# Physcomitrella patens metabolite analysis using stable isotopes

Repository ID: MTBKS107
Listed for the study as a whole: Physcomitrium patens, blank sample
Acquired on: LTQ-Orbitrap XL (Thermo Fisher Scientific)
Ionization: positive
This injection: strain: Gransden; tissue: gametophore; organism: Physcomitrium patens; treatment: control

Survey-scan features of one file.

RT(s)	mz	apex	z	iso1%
587	158.961	8.6e4	-	-
587	191.954	8.3e4	-	-
587	146.092	5.7e4	-	-
587	184.986	5.0e4	-	-
587	163.940	4.0e4	-	-
587	219.949	2.6e4	-	-
587	260.975	2.5e4	-	-
587	303.884	2.3e4	-	-
590	991.335	1.2e5	1	38
590	224.014	1.0e5	-	-
590	811.271	6.5e4	1	31
590	238.092	5.3e4	-	-
590	392.004	5.0e4	-	-
590	224.128	3.1e4	-	-
590	438.009	2.9e4	-	-
592	562.247	1.6e5	1	21
592	348.070	1.5e5	-	-
592	217.523	1.3e5	-	-
592	332.562	1.2e5	2	24
592	141.018	8.9e4	-	-
592	576.160	8.8e4	-	-
592	829.282	8.7e4	1	29
592	664.117	7.5e4	1	20
592	386.067	6.9e4	-	-
592	1315.441	6.5e4	1	48
592	973.325	6.2e4	1	35
592	325.113	5.8e4	1	11
592	531.696	5.8e4	-	-
592	305.146	5.3e4	-	-
592	856.257	5.0e4	-	-
592	303.130	4.9e4	-	-
592	1170.414	4.9e4	1	48
592	359.678	4.2e4	2	33
592	197.107	4.1e4	-	-
592	384.150	3.9e4	-	-
592	667.229	3.5e4	1	27
592	649.219	3.4e4	1	32
592	285.119	3.4e4	-	-
592	233.113	3.1e4	-	-
592	217.106	3.0e4	-	-
592	377.048	2.9e4	-	-
592	1135.378	2.9e4	-	-
592	263.087	2.9e4	-	-
592	344.134	2.8e4	-	-
592	209.536	2.6e4	-	-
592	487.166	2.4e4	-	-
592	361.074	2.3e4	-	-
592	378.151	2.0e4	-	-
592	1477.494	2.0e4	-	-
592	336.627	1.8e4	-	-
592	1332.467	1.8e4	-	-
592	397.127	1.8e4	-	-
592	220.118	1.7e4	-	-
592	739.250	1.6e4	-	-
592	363.050	1.6e4	-	-
594	240.121	1.2e5	3	35
594	663.198	7.0e4	1	22
594	534.204	6.3e4	1	24
594	367.117	3.2e4	-	-
594	278.036	3.2e4	-	-
594	434.188	2.5e4	-	-
594	250.038	2.2e4	-	-
594	825.251	2.0e4	-	-
594	842.277	1.9e4	-	-
594	554.057	1.9e4	-	-
594	207.005	1.8e4	-	-
594	901.303	1.8e4	2	95
594	259.093	1.8e4	-	-
594	354.140	1.8e4	-	-
594	250.062	1.7e4	-	-
594	685.183	1.6e4	2	44
596	680.225	8.9e4	1	28
598	107.070	7.3e4	-	-
598	124.097	4.4e4	-	-
598	259.140	2.7e4	-	-
601	310.996	2.1e4	-	-
603	691.289	2.5e4	1	31
603	121.050	1.8e4	-	-
606	175.024	1.4e5	1	5
606	337.975	8.8e4	1	6
606	287.980	7.4e4	1	8
606	119.107	6.2e4	-	-
606	437.973	4.1e4	-	-
606	291.951	3.5e4	-	-
606	242.983	2.6e4	-	-
606	438.981	2.3e4	-	-
606	262.998	2.2e4	-	-
606	215.016	2.2e4	-	-
606	309.022	1.9e4	-	-
606	147.029	1.7e4	-	-
608	278.573	1.4e5	2	19
608	124.097	1.3e5	1	2
608	256.129	9.6e4	1	10
608	152.128	1.9e4	-	-
608	230.990	1.8e4	-	-
608	172.170	1.7e4	-	-
611	130.050	7.0e4	-	-
613	141.959	1.1e5	-	-
618	182.985	1.0e5	1	5
621	420.020	1.8e4	-	-
624	314.145	1.2e5	1	13
624	135.065	4.0e4	-	-
624	297.118	1.7e4	-	-
626	171.149	1.0e5	-	-
626	195.088	8.0e4	-	-
632	191.954	8.1e4	-	-
632	184.986	4.7e4	-	-
632	237.977	3.7e4	-	-
632	265.972	3.3e4	-	-
632	219.949	2.1e4	-	-
637	182.985	1.1e5	-	-
639	170.081	5.9e4	1	7
642	202.180	7.3e4	1	10
645	292.133	3.7e4	1	9
647	283.135	3.3e4	3	29
650	121.050	6.0e4	-	-
650	320.996	2.5e4	-	-
650	133.515	2.0e4	-	-
650	259.092	1.7e4	-	-
652	328.160	8.0e4	1	12
652	283.102	7.0e4	1	10
652	305.084	3.1e4	-	-
652	336.014	1.8e4	-	-
655	274.176	2.3e4	1	11
655	321.058	2.0e4	-	-
658	276.101	3.7e4	1	8
663	141.959	1.2e5	1	2
671	308.081	8.0e4	2	20
673	613.159	7.4e4	1	19
675	518.172	5.1e4	1	17
675	177.039	2.0e4	-	-
686	284.134	3.7e4	1	8
688	171.149	1.0e5	-	-
688	186.956	1.0e5	-	-
688	195.088	8.6e4	1	8
688	158.003	8.4e4	-	-
691	358.134	1.9e4	1	9
694	283.135	3.1e4	-	-
694	251.124	2.4e4	1	11
702	132.102	3.2e4	-	-
704	274.176	3.4e4	1	12
707	182.985	1.3e5	-	-
707	229.155	1.7e4	1	14
709	326.149	1.1e5	3	36
709	227.035	5.0e4	-	-
709	432.173	1.8e4	-	-
712	535.188	1.2e5	1	19
712	486.128	2.5e4	-	-
712	488.720	2.0e4	2	30
714	182.081	6.9e4	-	-
714	170.081	3.3e4	-	-
714	388.183	2.2e4	-	-
717	680.224	3.3e4	-	-
717	193.068	2.4e4	-	-
717	221.092	1.9e4	-	-
720	182.985	1.4e5	-	-
720	245.077	2.5e4	-	-
720	563.231	1.6e4	-	-
722	276.101	1.5e5	1	9
722	183.085	6.7e4	-	-
722	247.129	5.6e4	-	-
722	165.055	4.5e4	-	-
722	190.071	3.1e4	-	-
722	842.277	2.5e4	1	35
722	825.251	2.2e4	1	38
722	415.194	2.0e4	-	-
724	369.163	6.9e4	3	34
724	356.137	6.0e4	-	-
724	306.586	2.2e4	-	-
724	209.024	1.9e4	-	-
724	136.076	1.6e4	-	-
727	475.191	7.7e4	2	38
727	105.055	4.4e4	-	-
727	267.107	2.4e4	-	-
727	398.202	2.1e4	-	-
727	312.165	1.8e4	-	-
727	346.055	1.6e4	-	-
729	187.135	1.5e5	-	-
729	138.091	1.3e5	-	-
729	663.198	9.7e4	1	24
729	515.111	5.3e4	-	-
729	343.094	2.6e4	-	-
731	402.161	6.8e4	1	14
731	314.145	5.6e4	1	11
731	382.134	4.2e4	1	13
731	666.283	4.1e4	-	-
731	301.085	2.0e4	-	-
731	205.071	1.6e4	-	-
734	461.188	1.8e4	-	-
734	151.046	1.8e4	-	-
734	673.279	1.7e4	-	-
736	241.155	5.5e4	1	12
738	274.176	1.5e5	1	11
738	305.001	5.6e4	-	-
738	177.647	4.5e4	2	17
738	213.980	3.6e4	-	-
738	230.024	1.8e4	-	-
738	354.286	1.8e4	-	-
738	218.959	1.7e4	-	-
738	197.147	1.7e4	-	-
740	171.149	1.2e5	-	-
740	165.055	1.0e5	-	-
740	263.975	2.5e4	-	-
740	258.977	2.0e4	-	-
740	202.636	1.9e4	-	-
740	255.006	1.8e4	-	-
742	136.076	4.3e4	-	-
742	664.231	2.3e4	1	24
742	517.225	2.2e4	-	-
745	311.281	7.1e4	1	14
745	156.144	6.0e4	2	19
747	171.131	2.9e4	-	-
747	392.166	2.5e4	-	-
749	186.956	1.1e5	1	3
749	382.134	6.6e4	1	18
749	196.141	4.4e4	-	-
749	111.020	3.7e4	-	-
749	261.145	2.3e4	-	-
749	311.134	2.2e4	-	-
754	132.105	3.5e4	-	-
754	132.107	2.7e4	-	-
754	132.097	1.9e4	-	-
754	344.097	1.6e4	-	-
756	149.136	8.2e4	-	-
756	268.104	8.0e4	-	-
756	297.265	6.9e4	1	13
756	294.118	6.0e4	1	12
756	574.165	2.5e4	-	-
756	328.124	2.4e4	-	-
756	497.198	2.3e4	-	-
758	510.195	1.3e5	1	18
758	423.242	5.8e4	1	20
758	256.103	3.1e4	-	-
758	180.126	3.0e4	2	24
758	181.134	2.6e4	-	-
758	361.260	2.3e4	-	-
758	448.127	1.9e4	-	-
760	274.176	5.2e4	1	9
760	138.094	4.0e4	-	-
760	528.368	2.5e4	1	27
760	121.066	2.2e4	-	-
762	287.040	2.7e4	-	-
764	197.147	1.9e4	-	-
764	188.092	1.7e4	-	-
767	182.985	1.4e5	-	-
767	650.299	2.0e4	-	-
769	428.122	3.8e4	1	14
769	177.647	3.7e4	-	-
769	344.098	3.1e4	-	-
769	202.636	1.8e4	-	-
769	446.152	1.6e4	1	17
772	255.601	1.4e5	-	-
772	149.081	2.7e4	-	-
772	311.134	2.4e4	-	-
772	402.161	2.0e4	-	-
774	284.099	9.3e4	1	10
774	311.281	8.3e4	1	16
774	156.144	6.7e4	2	16
774	328.160	3.8e4	1	13
774	261.145	3.6e4	-	-
774	259.075	1.8e4	-	-
774	237.019	1.6e4	-	-
776	250.051	1.2e5	-	-
776	517.178	1.1e5	1	19
776	383.145	5.3e4	1	19
776	258.145	3.3e4	1	8
776	180.126	3.2e4	-	-
776	223.064	2.1e4	-	-
776	203.139	1.9e4	-	-
779	298.113	1.2e5	1	8
779	149.136	5.3e4	-	-
779	149.045	4.1e4	-	-
779	297.265	4.1e4	-	-
779	231.050	3.1e4	-	-
779	263.076	2.4e4	-	-
779	664.267	2.1e4	1	24
779	614.143	1.7e4	-	-
779	189.131	1.6e4	-	-
781	557.122	7.1e4	1	20
781	189.123	3.5e4	-	-
783	323.069	3.1e4	2	27
786	284.134	9.1e4	1	10
786	267.107	3.4e4	-	-
788	268.061	5.0e4	1	7
788	178.027	2.0e4	-	-
788	266.088	2.0e4	-	-
793	344.310	9.6e4	-	-
793	646.220	2.9e4	1	23
793	237.150	2.7e4	3	33
793	302.069	2.3e4	-	-
793	173.160	1.9e4	-	-
795	110.020	6.0e4	-	-
795	494.198	2.9e4	1	25
795	232.027	2.1e4	-	-
795	171.029	2.0e4	-	-
798	221.092	3.4e4	-	-
798	188.092	3.4e4	-	-
798	295.597	1.9e4	2	21
800	116.053	3.4e4	-	-
800	181.073	1.8e4	-	-
803	351.122	3.4e4	1	15
803	420.096	1.8e4	1	14
805	169.050	3.8e4	-	-
805	384.014	1.7e4	1	40
808	279.108	3.8e4	-	-
808	579.886	2.8e4	3	89
808	204.154	2.0e4	2	29
808	261.097	1.7e4	-	-
813	314.145	1.2e5	1	10
813	496.160	3.4e4	1	20
813	297.118	2.9e4	-	-
813	135.065	2.0e4	-	-
815	302.069	5.9e4	1	10
815	367.117	3.8e4	-	-
815	460.203	2.0e4	1	24
817	163.653	4.3e4	-	-
817	188.148	3.9e4	2	18
817	365.156	3.5e4	1	17
817	375.264	2.4e4	-	-
817	285.083	2.3e4	-	-
817	472.149	1.7e4	1	21
819	188.138	1.0e5	2	18
819	302.186	3.3e4	1	14
819	188.134	2.8e4	2	23
819	188.154	2.8e4	2	31
819	188.646	2.6e4	-	-
819	260.139	2.5e4	-	-
819	331.096	2.2e4	1	19
823	182.985	1.3e5	-	-
823	253.082	2.0e4	-	-
825	442.138	2.0e4	1	23
827	188.136	5.2e4	-	-
827	188.132	2.6e4	2	33
827	188.158	1.8e4	2	27
829	188.147	4.0e4	-	-
829	316.202	2.4e4	-	-
829	188.149	2.2e4	2	27
829	188.130	2.1e4	2	41
829	188.151	2.0e4	2	30
829	189.142	1.8e4	-	-
831	579.887	1.4e5	3	77
831	655.391	1.2e5	1	33
831	328.199	5.3e4	2	35
832	281.123	1.6e5	1	11
832	186.956	1.5e5	-	-
832	119.070	9.8e4	-	-
832	158.961	8.8e4	-	-
832	188.538	4.2e4	-	-
832	188.640	3.6e4	-	-
832	179.663	3.5e4	-	-
832	101.060	3.4e4	-	-
832	578.266	2.8e4	-	-
832	375.061	2.6e4	1	25
832	303.105	2.0e4	-	-
832	334.035	1.8e4	-	-
834	158.003	1.1e5	-	-
834	326.181	3.7e4	1	13
834	772.298	3.1e4	1	32
834	386.653	3.0e4	2	26
834	463.145	2.0e4	-	-
834	234.097	1.9e4	-	-
836	851.352	6.6e4	1	36
836	204.027	6.3e4	-	-
836	727.282	1.9e4	2	51
836	405.162	1.8e4	-	-
836	179.170	1.7e4	-	-
838	474.208	1.7e4	-	-
840	170.652	5.9e4	2	20
840	179.161	4.8e4	-	-
840	179.159	2.2e4	2	22
840	243.050	1.9e4	-	-
841	321.112	6.4e4	1	12
841	386.129	5.2e4	1	15
841	179.169	2.6e4	2	17
841	605.412	2.3e4	-	-
841	179.157	2.3e4	2	22
841	163.139	1.8e4	-	-
841	179.173	1.6e4	2	26
843	372.150	7.0e4	1	12
843	327.303	6.8e4	-	-
843	179.162	5.4e4	-	-
843	179.172	2.5e4	2	17
843	325.313	2.1e4	-	-
843	238.228	2.1e4	-	-
843	337.113	2.0e4	-	-
843	325.277	2.0e4	-	-
843	355.123	1.7e4	-	-
845	480.171	6.2e4	1	25
845	163.143	4.2e4	2	17
845	301.092	2.3e4	-	-
845	323.127	2.3e4	-	-
845	325.273	1.9e4	-	-
845	605.229	1.9e4	1	27
845	232.984	1.9e4	-	-
845	179.156	1.9e4	2	27
846	311.134	7.6e4	1	9
846	163.651	7.2e4	1	9
846	149.081	5.8e4	-	-
846	163.134	4.6e4	-	-
846	635.423	4.5e4	1	31
